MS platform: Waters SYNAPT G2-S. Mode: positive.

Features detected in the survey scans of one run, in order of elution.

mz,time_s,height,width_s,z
251.899,23,1.1e3,16,-
110.961,31,1.8e2,20,-
168.917,34,4.3e2,31,-
170.093,42,1.3e3,28,-
112.112,46,7.8e2,25,-
127.040,46,7.7e2,36,-
303.947,51,1.7e3,25,-
262.131,55,1.9e3,12,-
635.138,55,1.7e3,12,-
120.019,55,1.7e3,15,-
202.179,55,1.5e3,15,-
379.119,55,1.1e3,15,-
211.070,55,1.1e3,15,-
166.073,55,8.4e2,20,-
163.969,59,1.7e3,20,-
173.961,59,1.5e3,20,-
162.022,59,1.3e3,15,-
200.045,59,1.2e3,25,-
131.930,59,1.2e3,15,-
238.955,59,1.1e3,17,-
220.967,59,1.1e3,20,-
179.941,59,9.9e2,15,-
191.039,59,9.0e2,29,-
189.008,59,8.2e2,48,-
197.961,59,7.7e2,68,-
100.991,63,1.9e3,15,-
201.007,63,1.9e3,15,-
154.966,63,1.9e3,20,-
113.940,63,1.9e3,40,-
207.967,63,1.9e3,24,-
174.992,63,1.8e3,17,-
295.066,63,1.7e3,17,-
261.144,63,1.6e3,20,-
484.115,63,1.4e3,24,-
154.025,63,1.2e3,17,-
275.567,63,1.1e3,28,-
281.019,63,1.1e3,12,-
298.569,63,9.8e2,25,-
143.951,63,9.1e2,45,-
396.034,63,8.6e2,29,-
167.974,63,7.8e2,28,-
158.129,63,7.0e2,17,-
159.982,63,6.7e2,20,-
231.042,63,5.7e2,17,-
194.939,63,5.3e2,20,-
265.025,63,5.3e2,24,-
153.912,63,5.2e2,15,-
169.966,63,4.1e2,68,-
170.013,63,2.8e2,24,-
355.072,66,1.7e3,25,-
359.201,66,1.6e3,20,-
135.003,66,1.1e3,15,-
126.948,66,9.5e2,28,-
193.930,66,8.6e2,28,-
408.036,66,7.2e2,24,-
316.996,66,5.8e2,20,-
666.069,66,5.3e2,20,-
123.282,66,5.2e2,17,-
222.098,66,4.4e2,24,-
238.975,71,2.1e3,17,-
240.108,71,2.0e3,20,-
358.008,71,2.0e3,20,-
124.040,71,1.1e3,28,-
238.093,71,9.9e2,25,-
239.981,71,9.8e2,20,-
211.943,71,8.4e2,32,-
298.994,71,7.4e2,17,-
105.045,71,6.8e2,25,-
167.961,71,5.4e2,15,-
280.094,71,4.5e2,28,-
251.982,71,4.4e2,28,-
216.982,71,4.2e2,20,-
123.268,71,3.8e2,25,-
139.956,71,3.7e2,44,-
207.981,71,3.3e2,49,-
329.028,75,1.8e3,20,-
123.179,75,4.5e2,17,-
307.585,75,4.2e2,57,-
156.980,79,2.0e3,17,-
158.960,79,5.8e2,20,-
127.956,79,4.4e2,35,-
140.987,79,4.2e2,37,-
156.958,79,3.2e2,33,-
149.019,83,1.7e3,12,-
131.951,83,1.1e3,17,-
143.002,83,1.1e3,20,-
113.976,83,1.0e3,17,-
124.991,83,9.1e2,25,-
381.077,83,7.6e2,65,-
253.953,83,6.6e2,24,-
158.996,83,5.7e2,52,-
114.948,83,4.7e2,45,-
141.972,83,4.6e2,25,-
141.071,83,4.0e2,48,-
203.972,88,1.1e3,20,-
432.048,88,6.6e2,17,-
160.025,88,6.1e2,45,-
235.943,88,5.2e2,33,-
122.024,91,1.6e3,17,-
176.038,91,1.3e3,17,-
